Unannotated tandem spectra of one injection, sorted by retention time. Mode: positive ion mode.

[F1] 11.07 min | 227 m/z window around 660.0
100.1156 : 100, 182.1542 : 49, 210.1491 : 33, 209.1651 : 20, 83.0931 : 15, 128.0708 : 13, 55.0546 : 12, 111.0442 : 12, 101.1179 : 7, 139.0868 : 7, 100.0792 : 6, 226.1916 : 6, 140.0708 : 6, 183.1576 : 6, 211.1526 : 4, 110.0602 : 4, 112.0758 : 4, 127.0868 : 3, 627.4337 : 3

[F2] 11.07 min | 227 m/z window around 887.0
210.1494 : 100, 112.8960 : 76, 209.1654 : 70, 100.1157 : 47, 128.9538 : 38, 96.9253 : 38, 164.9210 : 37, 89.0660 : 32, 114.8933 : 31, 80.9554 : 21, 144.9278 : 17, 326.2809 : 17, 336.2288 : 17, 679.5132 : 17, 182.1544 : 16, 211.1529 : 13, 87.0502 : 13, 228.1599 : 13, 98.9225 : 13, 139.9150 : 13, 180.8951 : 12, 227.1760 : 12

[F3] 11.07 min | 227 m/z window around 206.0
100.1156 : 100, 55.0546 : 22, 74.0965 : 18, 105.0349 : 16, 91.0596 : 12, 95.0536 : 12, 83.0932 : 11, 59.0607 : 10, 164.9199 : 7, 100.0792 : 7, 79.0592 : 6, 51.0234 : 6, 53.0390 : 6, 101.1179 : 6, 59.0495 : 6, 81.0773 : 6, 77.0410 : 6, 65.0388 : 6, 67.0544 : 6, 93.0743 : 5, 105.0461 : 4, 107.0869 : 4

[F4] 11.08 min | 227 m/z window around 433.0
55.0546 : 100, 100.1156 : 84, 83.0932 : 27, 210.1492 : 27, 182.1543 : 18, 111.0442 : 14, 343.3071 : 12, 227.1757 : 12, 82.0727 : 12, 83.0568 : 10, 100.0792 : 10, 213.1783 : 8, 242.1752 : 6, 369.2386 : 6, 57.0702 : 6, 101.1179 : 5, 209.1651 : 5, 98.0999 : 5, 337.2121 : 5, 59.0607 : 5, 110.0602 : 5, 228.1597 : 5

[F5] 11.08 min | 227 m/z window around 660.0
100.1156 : 100, 182.1542 : 51, 210.1491 : 33, 209.1651 : 21, 83.0932 : 14, 111.0442 : 13, 128.0708 : 12, 55.0546 : 12, 139.0868 : 7, 101.1179 : 7, 226.1916 : 6, 140.0708 : 6, 100.0792 : 6, 183.1577 : 6, 211.1526 : 4, 110.0602 : 4, 627.4337 : 3, 112.0759 : 3, 127.0868 : 3

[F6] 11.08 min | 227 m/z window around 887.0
210.1493 : 100, 112.8960 : 73, 209.1653 : 62, 100.1157 : 44, 164.9209 : 38, 96.9253 : 38, 128.9537 : 33, 89.0659 : 30, 114.8933 : 29, 80.9554 : 18, 679.5128 : 17, 144.9278 : 17, 326.2807 : 16, 336.2286 : 16, 182.1544 : 16, 98.9225 : 15, 228.1600 : 14, 87.0502 : 14, 180.8949 : 14, 211.1528 : 13, 139.9150 : 13, 147.0033 : 11

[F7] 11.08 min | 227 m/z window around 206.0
100.1156 : 100, 55.0546 : 22, 74.0965 : 17, 105.0349 : 16, 91.0596 : 11, 83.0932 : 11, 95.0536 : 11, 59.0607 : 10, 53.0390 : 7, 59.0495 : 7, 101.1179 : 6, 100.0792 : 6, 79.0592 : 6, 51.0234 : 6, 67.0545 : 6, 65.0388 : 6, 81.0774 : 6, 164.9199 : 5, 77.0411 : 5, 107.0869 : 5, 93.0743 : 5, 87.0502 : 5

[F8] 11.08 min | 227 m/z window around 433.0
55.0546 : 100, 100.1156 : 92, 210.1492 : 33, 83.0932 : 27, 182.1543 : 21, 227.1757 : 16, 343.3073 : 16, 111.0443 : 15, 82.0727 : 13, 83.0568 : 12, 100.0793 : 11, 213.1783 : 9, 228.1597 : 7, 242.1754 : 7, 369.2388 : 7, 209.1651 : 6, 101.1180 : 6, 110.0602 : 6, 163.6439 : 6, 98.1000 : 6, 57.0703 : 5, 59.0607 : 5

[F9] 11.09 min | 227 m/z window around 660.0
100.1156 : 100, 182.1543 : 51, 210.1492 : 34, 209.1652 : 21, 83.0932 : 16, 111.0442 : 13, 128.0708 : 12, 55.0546 : 11, 139.0868 : 7, 101.1179 : 7, 226.1917 : 6, 100.0793 : 6, 140.0708 : 6, 183.1577 : 6, 211.1527 : 5, 110.0602 : 4, 112.0759 : 4, 127.0868 : 3, 627.4337 : 3

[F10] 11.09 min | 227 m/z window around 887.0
210.1494 : 100, 112.8960 : 76, 209.1653 : 64, 100.1157 : 47, 96.9253 : 38, 164.9210 : 38, 128.9538 : 36, 114.8933 : 30, 89.0660 : 30, 80.9554 : 20, 679.5131 : 16, 180.8949 : 15, 336.2288 : 15, 144.9278 : 14, 182.1544 : 14, 139.9151 : 13, 87.0502 : 13, 228.1599 : 13, 326.2810 : 13, 147.0033 : 13, 98.9225 : 13, 211.1530 : 12

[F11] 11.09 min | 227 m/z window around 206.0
100.1156 : 100, 55.0546 : 21, 74.0965 : 15, 105.0349 : 14, 91.0595 : 12, 95.0536 : 11, 83.0932 : 10, 59.0607 : 9, 59.0495 : 7, 101.1179 : 7, 79.0591 : 6, 51.0234 : 6, 65.0388 : 5, 100.0792 : 5, 81.0773 : 5, 67.0544 : 5, 53.0390 : 5, 164.9199 : 5, 95.0899 : 5, 93.0742 : 4, 77.0410 : 4, 69.0701 : 4

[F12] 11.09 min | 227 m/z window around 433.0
55.0546 : 100, 100.1156 : 90, 210.1491 : 29, 83.0931 : 26, 182.1542 : 20, 227.1756 : 15, 111.0442 : 14, 343.3071 : 13, 82.0727 : 12, 83.0568 : 11, 100.0792 : 11, 213.1781 : 8, 209.1650 : 6, 242.1753 : 6, 369.2388 : 6, 98.0999 : 6, 101.1179 : 6, 337.2120 : 6, 110.0602 : 5, 228.1598 : 5, 59.0607 : 5, 163.6438 : 5

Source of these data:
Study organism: Air samples (PM2.5)
Mass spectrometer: Q Exactive HF-X
Preparation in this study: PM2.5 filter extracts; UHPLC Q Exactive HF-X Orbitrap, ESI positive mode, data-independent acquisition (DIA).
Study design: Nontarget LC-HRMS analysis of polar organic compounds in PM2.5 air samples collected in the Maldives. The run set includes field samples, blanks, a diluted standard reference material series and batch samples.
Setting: ambient air, Maldives
Method: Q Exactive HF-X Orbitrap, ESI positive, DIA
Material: PM2.5 air sample
Project: MCOH LC-Orbitrap HRMS ESI+ POC Dataset
